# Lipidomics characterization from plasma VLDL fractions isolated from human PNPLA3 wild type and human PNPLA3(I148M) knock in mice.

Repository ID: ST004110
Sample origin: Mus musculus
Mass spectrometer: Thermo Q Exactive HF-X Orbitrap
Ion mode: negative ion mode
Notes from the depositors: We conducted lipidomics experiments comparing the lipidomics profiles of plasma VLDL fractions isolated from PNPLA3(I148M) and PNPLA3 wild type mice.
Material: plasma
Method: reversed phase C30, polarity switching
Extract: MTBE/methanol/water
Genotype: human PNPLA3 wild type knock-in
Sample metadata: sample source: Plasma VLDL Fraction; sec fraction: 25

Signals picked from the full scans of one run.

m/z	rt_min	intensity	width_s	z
384.948	9.12	1.0e5	36	-
556.870	9.14	6.4e4	5	-
249.964	9.15	9.6e4	13	-
212.965	9.15	6.0e4	16	-
314.909	9.18	1.2e5	11	-
250.980	9.18	8.0e4	18	-
640.810	9.18	7.7e4	6	-
287.069	9.20	6.2e4	6	-
299.098	9.21	6.2e4	13	-
224.864	9.23	1.3e5	24	-
658.819	9.23	6.8e4	19	-
735.582	9.27	6.8e4	12	-
582.882	9.28	6.9e4	21	-
249.116	9.30	1.1e5	45	-
500.906	9.30	6.2e4	12	-
219.098	9.31	8.0e4	27	-
248.827	9.33	9.9e4	19	-
230.041	9.33	6.4e4	41	-
243.060	9.34	6.3e4	13	-
610.842	9.36	7.6e4	19	-
534.931	9.39	6.2e4	14	-
280.090	9.39	6.1e4	17	-
472.936	9.40	8.0e4	23	-
393.943	9.40	7.7e4	13	-
403.093	9.42	9.4e4	6	-
294.954	9.42	6.2e4	6	-
267.068	9.43	7.7e4	11	-
346.997	9.45	9.8e4	34	-
304.914	9.45	6.7e4	9	-
250.980	9.46	8.1e4	41	-
399.960	9.46	7.3e4	14	-
446.906	9.48	1.5e5	41	-
359.108	9.48	8.3e4	15	-
249.964	9.51	1.0e5	21	-
735.582	9.51	7.7e4	12	-
552.943	9.52	8.9e4	18	-
311.169	9.52	6.8e4	19	-
640.810	9.54	7.3e4	10	-
658.820	9.55	8.6e4	22	-
325.184	9.55	6.5e4	21	-
